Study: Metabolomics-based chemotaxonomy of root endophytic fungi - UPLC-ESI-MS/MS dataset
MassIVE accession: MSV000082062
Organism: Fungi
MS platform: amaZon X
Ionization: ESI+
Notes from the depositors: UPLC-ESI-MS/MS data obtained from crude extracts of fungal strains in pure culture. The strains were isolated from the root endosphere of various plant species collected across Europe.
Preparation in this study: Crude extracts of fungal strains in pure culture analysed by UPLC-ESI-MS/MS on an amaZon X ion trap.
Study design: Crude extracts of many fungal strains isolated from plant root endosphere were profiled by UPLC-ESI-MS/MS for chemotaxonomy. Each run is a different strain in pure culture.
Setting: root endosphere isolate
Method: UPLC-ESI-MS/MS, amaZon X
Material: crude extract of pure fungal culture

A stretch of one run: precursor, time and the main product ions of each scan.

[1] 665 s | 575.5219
```text
496.306   73
495.339   325
471.301   54
457.271   38
456.333   241
455.336   999
411.261   32
265.092   24
239.035   40
```

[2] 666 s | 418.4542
```text
401.192   116
400.143   297
399.225   46
382.134   36
350.072   83
349.117   30
348.034   32
310.088   45
309.143   32
298.097   65
296.072   64
293.121   69
241.107   50
231.047   224
230.070   999
214.040   78
212.019   138
184.072   123
177.959   32
177.081   88
173.084   61
145.076   41
```

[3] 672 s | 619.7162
```text
561.380   63
540.348   80
539.454   53
539.222   160
501.233   26
500.347   256
499.318   999
448.199   21
394.148   29
```

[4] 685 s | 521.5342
```text
505.243   50
504.253   264
503.254   999
485.081   29
484.127   24
378.267   27
377.280   105
343.144   27
337.252   20
185.021   66
```

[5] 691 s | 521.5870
```text
510.265   33
505.283   117
504.267   400
503.268   999
502.266   97
485.242   29
484.424   46
483.301   76
481.273   25
476.225   24
463.285   70
461.275   44
459.198   30
433.287   27
407.183   22
381.193   29
378.264   24
377.215   90
365.298   23
213.134   34
185.041   51
177.041   32
```

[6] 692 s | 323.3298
```text
306.254   271
305.187   694
304.138   346
303.227   999
300.678   295
278.145   154
277.176   530
276.116   187
266.961   213
265.263   224
264.029   239
261.100   363
260.085   175
245.178   191
222.135   236
221.081   252
209.159   429
173.178   247
163.113   286
151.178   163
134.928   192
107.116   184
```

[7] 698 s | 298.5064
```text
296.178   281
288.053   460
281.132   999
280.100   195
279.226   281
274.053   756
269.240   193
263.898   828
254.085   400
247.133   202
216.147   223
208.960   354
204.999   235
201.129   351
185.152   225
184.897   223
168.209   331
140.176   329
139.084   412
134.022   310
124.085   198
108.897   214
```

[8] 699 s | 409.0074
```text
392.279   102
391.237   480
390.188   155
389.212   391
381.226   75
379.277   166
379.023   87
378.139   431
349.249   77
339.150   73
337.217   376
336.128   92
335.155   580
334.113   999
307.183   103
283.119   110
279.141   85
267.217   132
266.062   79
238.066   87
237.106   71
215.097   80
```

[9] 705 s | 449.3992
```text
433.235   999
432.053   30
431.284   122
431.042   63
430.356   120
419.476   31
415.331   27
414.229   43
413.173   253
412.309   35
411.142   67
404.267   119
402.150   93
391.053   41
369.257   33
359.241   51
343.334   33
330.022   40
296.205   110
289.117   31
267.152   110
216.178   50
```

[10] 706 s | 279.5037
```text
261.163   999
244.234   135
243.163   829
223.103   296
209.133   244
205.185   157
201.127   132
195.166   145
191.066   112
187.133   285
177.101   284
173.137   276
165.137   177
163.154   235
161.108   211
159.155   169
151.147   224
149.109   138
147.137   141
137.170   378
135.128   161
123.135   607
```

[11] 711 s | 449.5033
```text
433.396   100
433.174   139
432.318   206
431.240   851
430.192   99
429.212   137
413.030   116
411.169   261
406.359   92
403.242   136
402.242   106
393.252   166
389.344   120
387.154   101
365.981   107
365.771   91
354.023   91
339.201   180
337.089   87
333.987   140
332.242   229
317.164   999
```

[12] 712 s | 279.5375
```text
261.154   999
243.205   480
223.181   316
209.079   345
208.085   183
205.149   113
195.104   131
191.073   166
187.099   312
181.097   211
179.188   150
177.102   175
173.102   205
165.197   189
163.144   123
159.123   129
145.099   220
137.109   318
135.176   220
121.130   158
109.121   330
107.126   152
```

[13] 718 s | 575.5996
```text
559.369   103
559.187   165
558.401   88
557.288   135
556.131   79
552.362   47
533.482   48
531.239   123
495.341   103
477.090   116
476.172   126
463.299   82
456.338   74
455.388   310
415.216   151
414.284   133
413.304   147
411.377   45
409.227   45
401.147   42
395.335   74
265.172   999
```

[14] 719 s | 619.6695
```text
603.330   56
603.077   43
602.365   52
601.320   116
600.346   68
577.302   39
575.368   37
561.259   55
560.270   81
560.060   52
559.698   74
555.214   38
539.305   143
533.181   43
500.374   188
499.329   999
437.227   118
389.158   52
364.278   44
353.202   47
333.109   59
332.091   105
```

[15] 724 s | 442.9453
```text
425.285   177
424.288   328
423.276   999
413.258   49
406.224   59
405.262   192
395.220   54
353.227   103
335.133   69
319.136   77
317.131   60
300.105   50
299.123   190
297.220   71
282.212   51
281.168   125
279.158   59
271.149   234
253.160   72
231.198   52
205.091   75
185.107   53
```

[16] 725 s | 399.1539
```text
388.118   228
382.269   114
381.325   541
380.254   214
379.270   999
357.180   101
313.224   441
312.265   110
311.170   109
309.222   155
287.180   111
281.306   263
274.960   134
271.185   177
269.235   125
267.158   124
257.252   123
253.105   114
229.134   126
215.067   106
201.083   168
147.190   159
```

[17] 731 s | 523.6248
```text
507.250   49
506.243   290
505.265   999
379.312   163
339.321   32
185.027   94
```

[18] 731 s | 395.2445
```text
378.203   216
377.262   790
376.314   85
375.326   492
325.209   197
312.191   123
311.202   999
307.166   185
297.172   99
293.222   504
283.249   85
271.221   170
269.169   451
267.169   141
251.118   161
237.153   82
227.036   62
223.136   60
215.177   89
209.108   80
199.150   83
185.118   66
```

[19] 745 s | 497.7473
```text
481.297   639
480.282   151
480.027   68
479.263   210
478.455   85
466.201   52
463.336   113
462.087   73
452.275   178
451.396   65
439.316   64
399.196   103
397.269   999
396.854   78
371.171   80
353.183   52
351.177   62
321.322   181
307.116   57
285.138   79
283.101   120
206.974   50
```

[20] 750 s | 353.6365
```text
351.967   85
341.022   90
336.384   643
336.117   273
335.166   681
334.191   999
332.146   139
329.997   513
324.209   95
308.023   164
296.053   363
289.303   197
281.147   158
278.178   102
275.929   200
275.115   108
252.085   109
238.897   267
232.084   96
210.064   262
180.084   112
172.178   143
```

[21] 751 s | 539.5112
```text
524.311   120
523.354   999
522.258   23
521.274   39
503.248   28
493.345   36
443.312   25
435.378   31
376.261   70
374.255   25
373.739   84
373.228   95
372.720   133
372.168   115
363.245   79
329.270   59
328.101   41
327.214   67
285.259   33
285.026   39
271.096   22
177.108   24
```

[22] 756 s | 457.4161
```text
440.300   307
439.259   999
438.271   162
437.263   52
422.327   144
421.241   793
412.190   110
411.180   78
410.270   53
409.275   49
395.184   107
394.262   104
393.241   62
376.080   56
331.207   72
315.103   60
305.203   55
297.090   154
248.077   78
247.118   317
245.118   195
203.134   63
```

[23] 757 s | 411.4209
```text
394.239   267
393.217   999
392.255   115
391.265   47
375.200   56
352.268   34
351.233   49
337.189   55
336.180   41
323.217   36
313.226   32
309.192   38
287.214   50
285.203   40
283.173   41
281.187   50
270.197   44
269.156   102
267.157   60
251.076   108
231.266   33
191.149   39
```

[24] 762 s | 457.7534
```text
441.289   44
439.248   48
438.304   44
413.265   31
367.430   185
366.446   999
212.220   209
```

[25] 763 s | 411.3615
```text
394.274   252
393.275   999
392.259   283
391.272   432
383.293   126
381.316   197
351.271   109
341.190   103
339.229   197
325.204   140
323.196   105
321.216   153
309.198   162
287.139   160
285.154   237
283.224   228
267.185   296
240.267   103
239.142   118
231.165   168
229.144   461
161.140   175
```

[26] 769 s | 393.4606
```text
376.290   297
375.280   999
335.296   50
323.240   73
310.213   41
309.219   93
306.130   49
305.174   165
292.191   42
291.229   138
281.186   52
269.326   47
268.120   114
267.142   339
251.192   75
249.128   132
241.072   44
239.162   40
227.141   105
223.143   43
215.195   48
199.095   39
```

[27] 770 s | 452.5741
```text
313.370   260
312.360   999
```

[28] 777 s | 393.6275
```text
377.270   277
376.238   90
375.276   999
374.253   69
352.297   119
335.304   128
333.327   68
323.245   260
309.251   135
305.140   111
295.219   65
291.193   174
281.130   85
269.114   92
268.158   174
267.154   353
251.195   116
249.164   125
213.121   59
209.088   69
195.127   60
173.033   64
```

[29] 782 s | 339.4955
```text
322.283   199
321.301   999
304.328   59
303.304   243
283.195   31
269.266   33
265.225   27
255.215   111
251.168   43
241.193   110
227.108   71
213.193   35
209.190   38
205.228   26
199.173   31
195.166   45
191.171   29
185.102   80
181.193   35
171.174   32
149.135   77
135.108   33
```

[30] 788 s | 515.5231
```text
436.369   46
435.297   200
427.258   30
411.297   25
396.343   214
395.301   999
391.249   34
347.247   46
```

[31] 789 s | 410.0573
```text
393.269   999
392.285   179
391.286   521
381.240   68
373.319   66
369.209   129
325.155   87
323.163   63
321.184   199
283.211   73
279.124   76
267.123   445
266.202   127
265.160   226
249.190   234
231.163   78
225.076   137
215.123   145
213.124   211
191.089   251
175.124   158
173.106   177
```

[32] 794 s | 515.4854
```text
436.328   100
435.308   364
427.232   30
411.271   39
397.359   22
396.293   183
395.327   999
391.323   20
347.248   53
339.190   33
284.281   63
283.241   95
257.286   84
256.278   51
```

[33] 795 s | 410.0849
```text
393.275   999
392.316   559
391.248   978
390.293   157
383.347   157
382.352   181
381.308   314
366.286   330
365.256   194
362.140   206
339.091   176
321.194   299
293.081   170
284.144   291
283.171   389
269.118   201
267.155   553
265.121   360
249.131   161
225.138   172
217.201   174
215.006   200
```

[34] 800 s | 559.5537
```text
541.348   21
540.216   25
480.316   81
479.331   212
455.325   49
441.318   39
440.320   238
439.339   999
395.398   21
391.281   35
347.234   21
```

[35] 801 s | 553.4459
```text
537.403   228
536.433   276
535.380   424
534.256   146
533.506   113
519.359   143
509.166   106
481.350   104
473.291   999
442.261   966
441.266   98
426.292   101
425.233   111
424.230   206
414.300   152
413.178   102
383.280   118
309.166   110
296.254   120
282.295   116
255.077   101
214.961   118
```

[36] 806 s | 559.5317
```text
557.355   31
542.312   31
541.240   87
540.572   57
540.285   51
539.460   62
536.778   30
523.336   44
517.064   50
515.212   50
480.293   103
479.326   409
447.248   32
441.414   42
440.333   238
439.326   999
395.226   35
378.201   31
347.285   35
341.227   34
279.049   37
265.166   52
```

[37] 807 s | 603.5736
```text
524.361   77
523.354   191
485.395   34
484.344   260
483.345   999
```

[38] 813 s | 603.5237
```text
524.337   38
523.344   180
499.327   23
485.402   41
484.362   245
483.357   999
```

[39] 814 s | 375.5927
```text
306.211   76
305.198   89
291.235   193
278.240   62
277.195   136
263.140   65
252.128   164
251.182   999
250.175   377
249.148   978
235.125   152
234.118   76
225.153   72
223.121   386
221.162   80
210.057   48
209.116   218
208.163   56
207.018   85
197.082   48
195.135   94
157.068   120
```

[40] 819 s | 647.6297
```text
591.325   21
567.346   111
543.318   28
529.329   29
528.377   294
527.379   999
441.273   64
265.071   21
```

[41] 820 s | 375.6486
```text
357.204   59
356.235   59
331.253   48
305.219   100
292.172   57
291.176   184
277.156   155
263.117   87
251.115   473
250.110   262
249.141   999
235.126   82
225.166   105
223.202   76
221.054   76
211.185   95
197.133   71
195.116   147
183.201   67
181.073   51
159.164   65
157.092   117
```

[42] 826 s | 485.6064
```text
469.273   450
468.387   728
467.333   717
466.569   417
466.271   393
452.528   619
449.384   668
441.255   523
437.491   267
427.188   717
371.116   310
367.147   302
364.335   310
289.272   375
278.084   379
261.053   685
255.024   494
249.178   439
228.246   613
223.128   266
213.241   286
181.094   999
```

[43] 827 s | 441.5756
```text
424.213   206
423.307   999
422.397   334
421.355   345
418.179   195
409.218   220
397.209   145
357.148   232
328.303   227
303.080   169
287.179   215
260.178   192
255.115   187
247.208   160
233.153   184
217.267   156
215.139   288
189.120   234
177.149   157
157.083   166
149.182   239
123.035   197
```

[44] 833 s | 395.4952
```text
378.306   269
377.308   889
336.286   58
335.195   59
325.121   110
312.205   259
311.223   999
307.224   224
294.143   55
293.194   342
283.238   69
271.227   166
270.233   77
269.183   517
268.073   62
253.176   126
252.202   68
251.135   296
241.115   81
237.112   66
223.119   57
215.157   57
```

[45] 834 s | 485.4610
```text
469.361   320
467.401   999
466.428   283
466.248   517
457.198   623
450.242   231
445.363   298
441.228   712
440.352   650
438.152   318
427.219   260
415.240   228
393.179   256
387.138   276
360.078   273
357.116   255
344.111   250
331.051   345
329.165   319
299.147   272
244.084   333
227.166   298
```

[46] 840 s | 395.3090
```text
378.251   85
377.321   982
376.309   119
375.274   187
337.305   77
335.253   126
325.291   158
311.227   999
307.214   222
293.220   363
271.162   99
269.201   527
268.148   199
267.188   176
265.154   81
253.184   101
251.151   298
241.130   99
227.176   98
215.106   79
213.189   79
209.125   71
```

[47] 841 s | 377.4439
```text
307.216   339
297.199   160
295.096   100
294.090   78
293.189   999
283.217   103
279.187   98
269.216   83
253.155   357
251.168   579
250.114   141
237.236   241
227.137   109
223.065   88
213.053   106
211.020   158
197.091   168
195.079   136
183.086   84
171.096   472
159.111   326
157.125   317
```

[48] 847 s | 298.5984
```text
289.742   407
280.089   438
279.209   419
276.116   152
270.301   123
268.307   999
265.272   220
258.147   296
253.142   769
252.241   238
240.113   487
229.178   389
227.053   478
218.990   232
216.927   124
210.990   277
186.991   438
179.187   115
173.085   285
145.177   265
114.074   206
109.078   168
```

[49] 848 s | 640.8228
```text
624.377   29
623.313   21
622.487   22
621.602   28
621.299   23
605.348   20
597.338   27
361.172   71
358.305   25
312.303   44
311.256   108
284.237   214
283.285   999
255.133   30
```

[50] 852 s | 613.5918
```text
595.379   70
398.268   30
358.006   31
356.033   34
355.099   21
335.194   80
334.148   200
333.173   999
316.170   21
315.200   68
303.204   40
276.108   40
275.136   246
221.099   22
```

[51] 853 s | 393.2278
```text
377.277   77
376.264   101
375.277   230
373.192   70
335.122   49
311.116   55
295.150   53
293.115   45
281.116   113
280.024   89
279.017   476
270.137   435
269.149   214
268.124   257
267.088   101
260.842   45
260.092   90
251.120   95
167.034   244
150.051   80
149.020   999
112.981   54
```

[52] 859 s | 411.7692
```text
395.261   42
394.269   356
393.299   999
383.196   23
375.305   57
336.263   30
335.264   69
309.196   86
287.180   54
285.146   24
283.234   60
269.141   161
268.150   108
267.168   62
259.223   58
257.145   21
251.133   42
217.113   23
201.076   22
199.088   24
189.188   26
173.092   27
```

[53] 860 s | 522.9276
```text
477.260   31
299.362   191
298.358   999
296.358   66
271.294   163
270.336   695
```

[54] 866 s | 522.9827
```text
506.400   64
505.135   47
504.359   68
503.308   51
492.303   42
487.222   45
481.042   47
479.390   53
477.234   46
419.267   48
395.248   37
380.171   66
359.239   48
315.162   41
299.336   183
298.341   999
296.334   50
271.290   133
270.317   904
259.991   49
255.238   37
197.046   46
```

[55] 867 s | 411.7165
```text
394.295   219
393.268   999
392.319   67
376.369   52
335.233   105
309.199   78
301.179   130
299.144   52
288.904   72
285.174   59
284.145   52
283.189   204
269.169   142
268.042   57
267.140   115
259.178   39
251.162   46
211.058   65
190.156   99
170.927   51
165.072   59
161.120   52
```

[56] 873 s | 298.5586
```text
282.271   483
281.212   182
280.745   550
280.061   974
279.337   818
278.995   409
269.272   175
268.209   240
265.244   334
263.147   164
262.178   356
256.897   144
256.260   999
251.959   339
225.990   314
224.116   304
203.209   444
199.990   177
167.116   397
141.972   494
110.022   148
109.146   194
```

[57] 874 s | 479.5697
```text
470.238   86
462.331   99
461.502   83
460.301   80
459.266   100
439.085   51
436.209   51
435.302   92
421.378   129
418.201   60
361.178   53
306.135   62
296.200   45
280.041   64
263.164   68
239.109   93
214.974   56
198.036   108
197.098   999
195.139   160
151.118   76
140.101   47
```

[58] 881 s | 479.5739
```text
463.268   80
462.400   236
461.406   127
461.165   107
460.353   97
458.285   193
457.776   85
457.358   167
449.201   99
435.470   120
435.048   111
434.308   108
367.091   88
341.245   118
329.929   100
317.231   89
295.053   89
267.053   100
265.200   105
242.294   86
239.044   201
197.080   999
```

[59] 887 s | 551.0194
```text
535.397   999
534.460   36
531.509   22
505.299   43
491.298   21
465.246   22
436.338   21
394.234   21
385.218   20
341.247   39
298.352   684
296.326   59
283.119   65
177.120   32
```

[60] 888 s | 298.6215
```text
282.177   75
280.172   475
279.114   999
276.178   162
268.299   958
257.022   541
255.272   610
254.249   548
250.767   87
233.957   80
219.990   277
218.181   309
215.239   442
201.115   648
199.995   894
186.961   273
180.022   791
177.177   101
171.210   162
152.991   448
152.120   208
105.990   168
```
